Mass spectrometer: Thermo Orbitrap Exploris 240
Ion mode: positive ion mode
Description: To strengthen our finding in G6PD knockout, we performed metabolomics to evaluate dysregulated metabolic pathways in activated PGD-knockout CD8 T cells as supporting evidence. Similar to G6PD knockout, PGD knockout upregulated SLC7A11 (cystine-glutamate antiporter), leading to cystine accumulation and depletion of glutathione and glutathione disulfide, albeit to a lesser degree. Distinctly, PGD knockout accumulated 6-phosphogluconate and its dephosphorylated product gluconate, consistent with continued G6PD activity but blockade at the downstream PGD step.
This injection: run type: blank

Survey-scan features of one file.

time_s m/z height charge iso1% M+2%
454 294.173 2.6e4 - - -
454 350.199 4.8e3 - - -
454 314.178 4.5e3 - - -
454 332.868 3.8e3 - - -
456 187.144 7.0e4 - - -
456 170.117 9.5e3 - - -
456 162.129 7.3e3 - - -
456 128.143 4.6e3 - - -
458 130.159 1.0e5 1 4 -
458 169.096 6.7e3 - - -
458 390.831 5.0e3 - - -
458 302.206 3.6e3 - - -
460 348.220 4.8e3 - - -
460 414.849 4.8e3 - - -
460 253.943 3.7e3 - - -
460 142.141 3.5e3 - - -
462 292.908 8.5e3 - - -
462 146.165 5.6e3 - - -
462 172.601 4.3e3 - - -
462 502.813 3.1e3 - - -
464 178.159 1.1e5 1 6 -
464 173.057 1.8e4 - - -
464 233.043 7.4e3 - - -
464 136.061 5.6e3 - - -
464 173.093 4.8e3 - - -
464 157.088 4.3e3 - - -
464 309.188 3.7e3 - - -
464 358.898 3.5e3 - - -
466 186.221 1.1e5 1 6 -
466 210.196 5.8e4 1 8 -
466 184.985 1.6e4 - - -
466 192.174 1.6e4 - - -
466 260.089 8.5e3 - - -
466 149.013 6.2e3 - - -
466 413.266 4.5e3 - - -
466 123.116 4.3e3 - - -
466 132.065 4.1e3 - - -
466 251.092 3.9e3 - - -
466 216.055 3.9e3 - - -
466 252.890 3.8e3 - - -
466 185.114 3.8e3 - - -
468 125.986 1.9e4 - - -
468 308.886 9.5e3 - - -
468 149.952 7.2e3 - - -
468 151.035 6.5e3 - - -
468 167.012 6.3e3 - - -
468 192.976 5.6e3 - - -
468 128.957 5.5e3 - - -
468 186.980 5.4e3 - - -
468 236.933 4.5e3 - - -
468 171.112 4.0e3 - - -
468 356.212 3.9e3 - - -
470 190.979 1.1e4 - - -
470 461.358 9.4e3 - - -
470 166.086 9.3e3 - - -
470 277.108 6.2e3 - - -
470 283.185 5.8e3 - - -
470 146.081 5.7e3 - - -
470 262.080 5.5e3 - - -
470 184.132 5.0e3 - - -
470 213.123 4.9e3 - - -
470 423.274 4.0e3 - - -
472 187.107 1.1e4 - - -
472 345.202 5.5e3 - - -
472 179.025 4.8e3 - - -
473 181.978 6.6e3 - - -
473 200.164 5.4e3 - - -
473 141.005 4.3e3 - - -
473 146.984 3.8e3 - - -
473 185.116 3.7e3 - - -
475 204.995 1.3e5 - - -
475 175.001 3.6e4 - - -
475 184.045 3.3e4 - - -
475 180.978 1.0e4 - - -
475 276.939 6.3e3 - - -
475 203.034 5.8e3 - - -
475 166.966 5.7e3 - - -
475 226.005 4.9e3 - - -
475 180.994 4.9e3 - - -
475 280.954 4.8e3 - - -
475 125.025 4.4e3 - - -
477 157.017 3.7e4 - - -
477 200.022 3.5e4 - - -
477 158.996 1.3e4 - - -
477 254.959 6.7e3 - - -
477 217.038 6.3e3 - - -
477 248.070 5.9e3 - - -
477 302.116 5.2e3 - - -
477 126.021 5.1e3 - - -
477 262.981 4.8e3 - - -
477 256.939 4.8e3 - - -
477 260.871 4.6e3 - - -
477 230.099 4.4e3 - - -
477 179.995 4.2e3 - - -
479 198.043 1.6e4 - - -
479 136.949 4.9e3 - - -
479 199.998 4.9e3 - - -
479 247.004 4.8e3 - - -
479 220.970 4.5e3 - - -
479 165.090 4.3e3 - - -
479 167.033 3.9e3 - - -
479 284.331 3.2e3 - - -
479 209.138 3.1e3 - - -
481 120.972 6.7e3 - - -
483 142.142 6.4e3 - - -
483 146.984 4.8e3 - - -
483 121.958 4.5e3 - - -
485 446.846 1.5e4 - - -
485 128.070 5.5e3 - - -
485 145.979 4.6e3 - - -
485 412.822 4.5e3 - - -
485 128.143 4.2e3 - - -
485 301.187 4.1e3 - - -
485 502.813 3.8e3 - - -
487 274.910 1.1e5 - - -
487 234.170 6.6e4 1 7 -
487 348.176 2.0e4 - - -
487 395.195 1.8e4 - - -
487 128.951 1.6e4 - - -
487 486.839 5.5e3 - - -
487 316.920 5.3e3 - - -
487 334.874 5.2e3 - - -
487 139.120 4.1e3 - - -
489 283.171 1.2e4 - - -
489 318.900 9.9e3 - - -
489 224.912 9.1e3 - - -
489 326.197 8.9e3 - - -
489 381.223 6.6e3 - - -
489 312.105 5.9e3 - - -
489 283.185 5.7e3 - - -
489 185.895 4.6e3 - - -
489 160.075 4.5e3 - - -
489 163.995 4.4e3 - - -
489 318.263 4.2e3 - - -
489 380.185 4.2e3 - - -
491 272.113 3.5e4 - - -
491 212.127 1.0e4 - - -
491 300.885 7.8e3 - - -
491 148.096 7.8e3 - - -
491 308.054 7.3e3 - - -
491 206.149 6.8e3 - - -
491 346.233 5.6e3 - - -
491 436.247 5.6e3 - - -
491 540.447 5.1e3 - - -
491 252.890 5.0e3 - - -
491 356.913 4.7e3 - - -
491 363.212 4.7e3 - - -
491 507.281 4.3e3 - - -
491 150.112 4.1e3 - - -
491 256.892 3.9e3 - - -
493 131.117 2.0e4 - - -
493 155.106 4.2e3 - - -
493 124.112 3.3e3 - - -
495 190.143 2.8e4 - - -
495 290.123 2.1e4 - - -
495 239.141 1.9e4 - - -
495 240.918 1.5e4 - - -
495 218.936 7.6e3 - - -
495 300.215 6.5e3 - - -
495 393.223 5.4e3 - - -
495 378.905 4.7e3 - - -
495 309.188 4.0e3 - - -
497 239.141 2.4e4 - - -
497 130.966 8.2e3 - - -
497 300.927 6.2e3 - - -
497 223.045 5.3e3 - - -
497 186.112 5.2e3 - - -
499 122.081 4.5e4 - - -
499 438.378 6.8e3 - - -
499 359.124 5.4e3 - - -
499 134.089 5.3e3 - - -
499 214.143 4.8e3 - - -
499 758.222 4.7e3 - - -
499 368.864 4.2e3 - - -
501 238.146 2.5e4 - - -
501 257.178 9.8e3 - - -
501 278.903 8.9e3 - - -
501 391.960 6.6e3 - - -
501 126.127 6.4e3 - - -
501 398.850 6.3e3 - - -
501 381.880 6.2e3 - - -
501 198.148 5.6e3 - - -
501 228.195 5.2e3 - - -
501 263.037 5.0e3 - - -
501 414.169 4.5e3 - - -
501 338.174 4.4e3 - - -
501 182.190 3.9e3 - - -
501 325.187 3.6e3 - - -
503 396.915 1.3e4 - - -
503 251.032 1.1e4 - - -
503 239.001 1.1e4 - - -
503 267.009 9.7e3 - - -
503 324.921 7.1e3 - - -
503 189.019 6.3e3 - - -
503 288.991 5.7e3 - - -
503 386.200 4.7e3 - - -
503 346.903 4.7e3 - - -
503 401.887 4.2e3 - - -
503 399.891 4.1e3 - - -
503 164.078 3.7e3 - - -
503 322.867 3.7e3 - - -
503 206.066 3.5e3 - - -
505 301.205 5.0e4 1 11 -
505 426.840 1.3e4 - - -
505 158.585 8.1e3 - - -
505 337.142 6.8e3 - - -
505 239.162 5.8e3 - - -
505 326.975 5.5e3 - - -
505 175.122 5.1e3 - - -
505 202.084 4.8e3 - - -
505 452.394 4.8e3 - - -
505 393.168 4.7e3 - - -
505 209.138 4.5e3 - - -
505 196.132 4.3e3 - - -
505 405.858 4.1e3 - - -
505 284.331 3.7e3 - - -
506 281.048 1.1e4 - - -
506 302.939 9.8e3 - - -
506 280.928 8.1e3 - - -
506 227.127 4.8e3 - - -
506 338.870 4.7e3 - - -
506 356.279 4.0e3 - - -
506 386.893 3.8e3 - - -
508 400.887 1.5e4 - - -
508 424.923 8.4e3 - - -
508 371.315 7.0e3 - - -
508 247.226 6.3e3 - - -
508 449.337 6.1e3 - - -
508 474.893 5.3e3 - - -
508 442.814 5.1e3 - - -
508 421.254 4.7e3 - - -
508 172.601 4.6e3 - - -
508 293.195 4.4e3 - - -
508 233.088 4.0e3 - - -
508 187.224 3.9e3 - - -
508 289.127 3.8e3 - - -
510 239.142 2.3e4 - - -
510 227.659 1.1e4 - - -
510 137.064 1.1e4 - - -
510 193.133 8.4e3 - - -
510 136.021 5.0e3 - - -
510 236.916 4.5e3 - - -
512 264.954 3.9e4 - - -
512 382.876 2.3e4 1 26 -
512 286.936 1.6e4 - - -
512 342.975 1.3e4 - - -
512 258.946 8.4e3 - - -
512 570.457 5.6e3 - - -
512 424.363 5.1e3 - - -
512 426.935 4.9e3 - - -
512 164.995 4.7e3 - - -
512 700.253 4.6e3 - - -
512 404.953 4.4e3 - - -
512 173.164 4.4e3 - - -
514 242.972 6.2e4 - - -
514 404.858 2.0e4 - - -
514 420.952 7.2e3 - - -
514 422.869 6.8e3 - - -
514 444.851 5.9e3 - - -
514 420.832 5.8e3 - - -
514 302.910 5.2e3 - - -
514 446.905 4.7e3 - - -
514 261.242 4.6e3 - - -
514 447.347 4.1e3 - - -
516 178.122 3.2e4 - - -
516 444.379 5.1e3 - - -
516 468.887 4.2e3 - - -
516 321.913 4.0e3 - - -
516 251.945 3.8e3 - - -
518 370.919 8.0e3 - - -
518 403.862 5.2e3 - - -
518 364.866 5.1e3 - - -
518 169.133 4.5e3 - - -
518 243.972 4.3e3 - - -
518 195.132 4.1e3 - - -
518 356.279 4.0e3 - - -
520 159.077 1.0e4 - - -
520 428.895 6.7e3 - - -
520 144.065 5.5e3 - - -
520 227.200 4.5e3 - - -
520 373.200 4.5e3 - - -
522 256.175 1.5e5 - - -
522 273.122 2.8e4 - - -
522 303.148 9.0e3 - - -
522 212.149 7.2e3 - - -
522 556.441 6.9e3 - - -
522 202.143 6.8e3 - - -
522 496.420 5.7e3 - - -
522 227.127 4.5e3 - - -
522 233.211 3.9e3 - - -
524 301.153 2.6e4 - - -
524 322.910 1.3e4 - - -
524 346.946 1.3e4 - - -
524 344.892 9.0e3 - - -
524 205.143 4.7e3 - - -
524 175.096 4.6e3 - - -
524 170.153 4.6e3 - - -
524 423.274 4.4e3 - - -
524 315.253 4.3e3 - - -
524 194.886 4.2e3 - - -
524 131.070 4.2e3 - - -
526 303.903 5.7e3 - - -
526 181.122 5.5e3 - - -
526 540.447 4.2e3 - - -
526 164.078 4.1e3 - - -
528 195.118 2.0e4 - - -
528 239.142 2.0e4 - - -
528 165.146 6.8e3 - - -
528 386.848 5.6e3 - - -
528 171.101 5.3e3 - - -
528 564.359 4.6e3 - - -
528 185.116 3.9e3 - - -
528 179.030 3.9e3 - - -
530 328.233 1.0e5 - - -
530 183.149 5.6e4 - - -
530 158.136 3.9e4 - - -
530 185.183 2.3e4 - - -
530 143.154 1.9e4 - - -
530 299.137 1.8e4 - - -
530 212.212 1.6e4 - - -
530 168.157 1.1e4 - - -
530 144.138 7.4e3 - - -
530 195.113 7.3e3 - - -
530 406.913 7.1e3 - - -
530 187.180 6.7e3 - - -
530 160.152 6.5e3 - - -
530 255.111 6.4e3 - - -
530 169.169 6.1e3 - - -
530 149.013 5.8e3 - - -
530 303.168 5.5e3 - - -
530 408.874 4.7e3 - - -
530 397.258 3.8e3 - - -
532 372.259 1.8e4 - - -
532 354.216 1.4e4 - - -
532 304.162 6.2e3 - - -
532 240.173 6.0e3 - - -
532 183.077 5.6e3 - - -
532 330.196 5.3e3 - - -
532 213.185 4.4e3 - - -
532 447.347 3.9e3 - - -
534 366.874 1.1e4 - - -
534 339.874 1.0e4 - - -
534 392.900 6.9e3 - - -
534 131.106 5.8e3 - - -
534 328.936 5.7e3 - - -
536 420.332 1.3e4 - - -
536 368.928 6.7e3 - - -
536 186.148 5.9e3 - - -
536 360.985 5.3e3 - - -
536 275.258 4.8e3 - - -
536 200.893 4.6e3 - - -
536 226.904 4.4e3 - - -
536 614.483 3.9e3 - - -
537 151.130 5.9e3 - - -
537 276.149 5.8e3 - - -
537 388.855 5.1e3 - - -
537 324.997 3.9e3 - - -
539 178.123 1.3e5 1 6 -
539 253.176 1.1e5 1 7 -
539 302.164 5.4e4 - - -
539 320.873 5.3e3 - - -
539 179.040 3.9e3 - - -
541 341.872 1.4e4 - - -
541 157.086 7.2e3 - - -
541 236.064 6.7e3 - - -
541 343.870 6.2e3 - - -
541 271.964 5.1e3 - - -
541 345.202 3.9e3 - - -
541 321.913 3.5e3 - - -
543 180.032 4.6e3 - - -
543 252.123 3.6e3 - - -
545 324.845 2.1e4 - - -
545 322.847 1.4e4 - - -
545 322.999 4.9e3 - - -
545 369.227 4.5e3 - - -
545 186.112 4.3e3 - - -
545 224.175 3.4e3 - - -
547 172.169 5.7e3 - - -
547 342.231 5.0e3 - - -
547 291.968 3.6e3 - - -
549 179.040 4.7e3 - - -
549 298.186 4.1e3 - - -
551 195.117 1.6e4 - - -
551 155.117 7.8e3 - - -
551 126.102 4.3e3 - - -
551 386.199 4.2e3 - - -
553 377.848 6.6e3 - - -
553 356.211 5.1e3 - - -
553 325.187 4.1e3 - - -
553 444.379 3.9e3 - - -
555 195.126 3.2e4 - - -
555 144.985 1.4e4 - - -
555 268.211 5.9e3 - - -
555 190.039 3.8e3 - - -
555 380.210 3.7e3 - - -
555 226.904 3.4e3 - - -
557 127.098 4.9e4 - - -
557 338.253 8.0e3 - - -
557 185.116 4.9e3 - - -
557 382.847 4.4e3 - - -
